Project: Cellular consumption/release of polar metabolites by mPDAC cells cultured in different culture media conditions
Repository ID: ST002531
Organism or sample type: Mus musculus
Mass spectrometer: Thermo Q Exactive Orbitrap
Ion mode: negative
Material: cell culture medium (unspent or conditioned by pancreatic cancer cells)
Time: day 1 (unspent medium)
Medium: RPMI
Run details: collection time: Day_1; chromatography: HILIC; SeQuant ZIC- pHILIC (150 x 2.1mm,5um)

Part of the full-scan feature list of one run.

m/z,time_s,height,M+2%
271.089,654,2.3e4,-
183.062,654,2.2e4,-
403.992,654,2.1e4,-
84.007,654,2.1e4,-
257.927,654,2.1e4,-
130.958,654,1.9e4,-
510.968,654,1.8e4,-
233.926,655,1.5e5,10
288.911,655,9.6e4,-
278.003,655,9.3e4,-
281.013,655,9.1e4,-
132.924,655,6.8e4,-
336.901,655,6.3e4,-
162.961,655,4.7e4,-
132.869,655,3.8e4,-
142.918,655,3.7e4,-
403.008,655,3.7e4,-
341.111,655,3.6e4,-
140.920,655,3.5e4,-
287.914,655,3.2e4,-
553.899,655,2.4e4,-
159.067,655,2.3e4,-
314.933,655,2.2e4,-
210.044,655,2.0e4,-
258.923,656,6.5e4,-
94.973,656,5.6e4,-
298.916,656,5.1e4,-
94.990,656,4.5e4,-
184.969,656,4.0e4,-
293.893,656,2.5e4,-
274.882,656,2.5e4,-
192.913,656,2.3e4,-
273.885,656,2.3e4,-
315.930,656,2.2e4,-
277.933,656,1.9e4,-
325.030,657,1.6e5,-
96.985,657,1.3e5,-
172.952,657,5.4e4,-
228.933,657,4.9e4,-
94.991,657,4.2e4,-
358.883,657,2.2e4,-
281.110,657,2.0e4,-
206.952,657,1.9e4,-
252.886,658,1.6e5,-
209.936,658,9.8e4,-
211.933,658,5.2e4,-
155.948,658,5.0e4,-
137.988,658,2.8e4,-
364.892,658,2.7e4,-
319.029,658,2.5e4,-
289.910,658,2.0e4,-
160.084,658,2.0e4,-
117.930,658,2.0e4,-
149.996,658,1.9e4,-
178.052,660,1.2e5,-
234.923,660,1.2e5,-
263.146,660,7.1e4,-
311.904,660,7.0e4,-
166.959,660,5.4e4,-
172.953,660,5.1e4,-
312.901,660,4.9e4,-
156.945,660,4.6e4,-
332.862,660,3.7e4,-
330.864,660,3.5e4,-
172.971,660,2.3e4,-
160.951,660,2.0e4,-
175.062,660,2.0e4,-
94.984,661,1.3e5,-
411.093,661,6.7e4,-
300.993,661,5.1e4,-
237.952,661,4.7e4,-
268.903,661,2.4e4,-
78.967,661,2.3e4,-
215.965,661,1.9e4,-
261.000,662,1.9e5,-
254.884,662,1.7e5,-
313.933,662,1.5e5,-
195.907,662,7.4e4,-
298.096,662,4.9e4,-
94.985,662,4.7e4,-
80.917,662,4.3e4,-
151.986,662,4.0e4,-
406.905,662,2.8e4,-
116.036,662,2.6e4,-
501.025,662,2.5e4,-
123.990,662,2.4e4,-
97.974,662,2.2e4,-
159.478,662,1.8e4,-
120.013,663,1.1e5,-
188.941,663,7.7e4,-
276.934,663,7.4e4,-
412.985,663,7.3e4,-
490.962,663,3.7e4,-
366.965,663,3.6e4,-
344.983,663,2.8e4,-
86.025,663,2.4e4,-
220.938,663,2.1e4,-
103.041,663,2.1e4,-
331.002,663,1.8e4,-
286.164,664,6.7e4,-
197.960,664,5.0e4,-
370.871,664,4.6e4,-
188.094,664,3.4e4,-
175.986,664,3.3e4,-
638.141,664,3.3e4,-
189.078,664,1.9e4,-
149.029,666,2.0e5,-
145.015,666,1.5e5,-
401.977,666,1.4e5,-
160.026,666,9.4e4,-
152.036,666,6.4e4,-
269.121,666,3.1e4,-
241.106,666,2.6e4,-
84.007,666,2.1e4,-
414.879,666,2.1e4,-
337.901,666,1.9e4,-
334.101,667,1.2e5,-
209.069,667,3.1e4,-
304.119,667,3.0e4,-
224.917,667,2.6e4,-
349.995,667,2.6e4,-
335.045,667,2.4e4,-
249.028,667,2.2e4,-
255.883,667,2.0e4,-
336.996,668,1.7e5,-
253.926,668,1.6e5,-
236.046,668,1.1e5,-
352.112,668,8.1e4,-
307.119,668,5.4e4,-
356.901,668,5.0e4,-
158.945,668,4.8e4,-
94.994,668,2.7e4,-
325.187,668,2.2e4,-
374.850,669,1.5e5,-
248.010,669,1.3e5,-
274.874,669,7.4e4,-
96.961,669,5.1e4,-
137.942,669,4.1e4,-
638.158,669,2.9e4,-
434.974,669,2.8e4,-
156.937,669,2.0e4,-
236.904,671,1.6e5,-
255.915,671,9.7e4,-
96.966,671,8.7e4,-
256.912,671,6.6e4,-
454.842,671,6.4e4,-
296.871,671,4.0e4,-
256.919,671,3.3e4,-
334.024,671,2.9e4,-
110.026,671,1.9e4,-
414.849,672,1.9e5,-
96.978,672,1.3e5,-
474.816,672,6.9e4,-
450.090,672,5.6e4,-
458.856,672,4.3e4,-
278.923,672,3.6e4,-
279.024,672,3.2e4,-
96.955,672,2.2e4,-
138.021,672,2.0e4,-
350.359,672,1.9e4,-
96.967,673,1.3e5,-
96.961,673,9.4e4,-
194.956,673,7.5e4,-
572.794,673,4.0e4,-
424.075,673,3.5e4,-
401.072,673,3.2e4,-
199.948,673,2.1e4,-
127.898,673,1.9e4,-
201.977,674,8.3e4,-
197.896,674,4.9e4,-
828.743,674,4.7e4,-
432.079,674,2.8e4,-
514.826,674,2.6e4,-
556.834,674,2.5e4,-
260.912,674,2.0e4,-
340.997,674,1.8e4,-
706.821,675,9.5e4,-
140.978,675,7.4e4,-
804.798,675,5.6e4,-
178.941,675,4.1e4,-
194.998,675,2.8e4,-
159.480,675,2.1e4,-
620.814,675,2.0e4,-
188.479,675,1.9e4,-
586.859,677,1.4e5,-
180.953,677,8.2e4,-
158.926,677,5.8e4,-
718.792,677,3.3e4,-
198.919,677,3.2e4,-
106.014,677,3.0e4,-
826.778,677,2.7e4,-
662.392,677,2.3e4,-
335.076,677,2.3e4,-
118.952,678,1.8e5,-
103.004,678,9.0e4,-
200.945,678,6.9e4,-
730.765,678,4.8e4,-
496.866,678,4.7e4,-
684.838,678,3.3e4,-
669.802,678,3.1e4,-
779.754,678,2.8e4,-
806.762,678,2.7e4,-
178.886,678,2.5e4,-
134.944,678,2.4e4,-
782.816,678,2.4e4,-
73.233,678,2.3e4,-
719.772,678,2.3e4,-
159.596,678,2.2e4,-
767.782,678,2.2e4,-
652.761,678,2.1e4,-
121.042,678,1.9e4,-
216.930,679,1.7e5,-
608.841,679,1.6e5,-
159.537,679,4.3e4,-
926.721,679,2.8e4,-
294.874,679,2.7e4,-
139.981,679,2.6e4,-
791.329,679,2.6e4,-
523.378,679,2.4e4,-
180.901,679,2.3e4,-
152.928,679,1.9e4,-
156.950,679,1.8e4,-
96.965,680,6.0e4,-
392.907,680,4.9e4,-
89.025,680,4.8e4,-
176.945,680,3.4e4,-
212.891,680,3.0e4,-
194.902,680,2.7e4,-
805.778,680,2.5e4,-
631.806,680,2.2e4,-
126.021,680,2.2e4,-
636.802,680,1.8e4,-
194.939,681,1.4e5,-
534.808,681,6.2e4,-
132.947,681,4.8e4,-
326.063,681,4.0e4,-
513.826,681,3.0e4,-
632.788,683,8.0e4,-
728.801,683,3.5e4,-
518.823,683,2.6e4,-
598.790,683,2.3e4,-
778.774,683,1.9e4,-
332.984,684,1.2e5,-
96.974,684,1.2e5,-
630.824,684,4.9e4,-
638.135,684,2.6e4,-
340.970,684,2.3e4,-
208.206,684,2.2e4,-
135.022,685,2.8e4,-
202.032,685,2.7e4,-
516.025,685,2.0e4,-
574.802,685,1.9e4,-
242.992,686,4.3e4,-
118.015,686,4.2e4,-
283.050,686,2.8e4,-
865.171,686,2.7e4,-
125.901,686,2.6e4,-
74.024,688,9.1e4,-
356.930,688,6.8e4,-
532.844,688,5.8e4,-
115.004,688,4.9e4,-
159.539,688,4.3e4,-
94.978,688,3.9e4,-
258.952,688,2.9e4,-
169.986,688,2.7e4,-
75.000,688,2.4e4,-
182.022,688,2.3e4,-
184.704,688,1.8e4,-
314.908,689,2.0e5,-
137.012,689,5.3e4,-
492.826,689,4.0e4,-
137.045,689,3.7e4,-
237.010,689,3.4e4,-
234.003,689,3.2e4,-
163.026,689,3.1e4,-
469.207,689,2.8e4,-
390.962,689,2.4e4,-
113.036,689,2.1e4,-
652.805,689,1.9e4,-
137.034,690,1.9e5,-
312.984,690,1.6e5,-
276.963,690,1.3e5,-
96.961,690,1.1e5,-
412.860,690,9.0e4,-
434.867,690,6.8e4,-
454.841,690,4.5e4,-
356.864,690,3.1e4,-
294.401,690,2.2e4,-
336.878,690,2.1e4,-
324.083,690,1.8e4,-
320.970,691,1.8e5,-
256.912,691,7.7e4,-
325.079,691,7.1e4,-
398.948,691,4.8e4,-
472.827,691,4.1e4,-
319.974,691,3.3e4,-
280.912,691,3.0e4,-
205.054,691,2.7e4,-
454.816,691,2.6e4,-
554.828,691,2.3e4,-
350.363,691,2.2e4,-
418.976,691,1.9e4,-
430.870,692,4.2e4,-
285.021,692,4.1e4,-
394.036,692,3.5e4,-
299.017,692,3.2e4,-
553.886,692,2.4e4,-
181.062,692,2.2e4,-
395.849,692,2.1e4,-
456.849,692,2.1e4,-
318.981,694,1.5e5,-
96.978,694,1.1e5,-
336.890,694,5.9e4,-
388.973,694,3.3e4,-
396.995,694,2.7e4,-
260.912,694,2.5e4,-
436.805,694,2.3e4,-
498.848,694,1.9e4,-
236.904,695,1.8e5,-
374.850,695,1.2e5,-
255.914,695,1.1e5,-
296.059,695,7.2e4,-
256.919,695,5.7e4,-
396.959,695,4.8e4,-
362.999,695,3.9e4,-
488.848,695,3.3e4,-
452.827,695,2.7e4,-
241.003,696,1.4e5,-
180.061,696,1.3e5,-
355.013,696,1.0e5,-
316.879,696,5.1e4,-
240.007,696,3.4e4,-
434.817,696,2.7e4,-
292.202,696,2.2e4,-
352.852,696,2.1e4,-
198.993,696,2.1e4,-
178.895,696,1.9e4,-
356.838,696,1.9e4,-
410.871,697,2.0e5,-
392.860,697,1.3e5,-
315.882,697,8.0e4,-
470.838,697,5.1e4,-
368.915,697,4.7e4,-
296.871,697,4.6e4,-
283.032,697,4.3e4,-
428.880,697,4.1e4,-
310.995,697,3.7e4,-
156.937,697,3.0e4,-
424.070,697,2.9e4,-
107.935,697,2.2e4,-
140.487,697,1.9e4,-
274.874,698,6.2e4,-
361.010,698,5.5e4,-
412.028,698,4.8e4,-
317.985,698,4.3e4,-
553.096,698,3.5e4,-
423.940,698,1.8e4,-
96.978,700,1.3e5,-
433.137,700,8.5e4,-
334.102,700,7.9e4,-
173.106,700,5.2e4,-
174.939,700,2.4e4,-
580.103,701,6.8e4,-
531.114,701,4.6e4,-
629.094,701,3.1e4,-
108.030,701,3.0e4,-
753.663,701,2.0e4,-
154.089,701,1.9e4,-
245.127,702,5.8e4,-
455.119,702,3.7e4,-
651.076,702,2.7e4,-
255.094,702,2.6e4,-
357.142,702,2.4e4,-
267.109,702,2.2e4,-
220.901,703,2.3e4,-
177.042,703,1.9e4,-
390.871,704,1.3e5,-
134.019,704,2.5e4,-
166.027,704,2.3e4,-
159.478,704,2.0e4,-
115.004,706,5.0e4,-
236.912,706,4.7e4,-
276.897,706,2.0e4,-
152.987,707,1.8e5,-
486.860,707,6.7e4,-
272.934,707,4.0e4,-
468.849,707,2.4e4,-
133.993,707,2.4e4,-
91.023,707,1.8e4,-
99.009,707,1.8e4,-
96.978,708,1.7e5,-
158.945,708,7.2e4,-
195.073,708,5.7e4,-
176.953,708,4.0e4,-
260.894,708,3.6e4,-
372.861,708,3.5e4,-
523.378,708,2.3e4,-
355.904,708,2.1e4,-
186.986,708,2.1e4,-
182.998,708,1.9e4,-
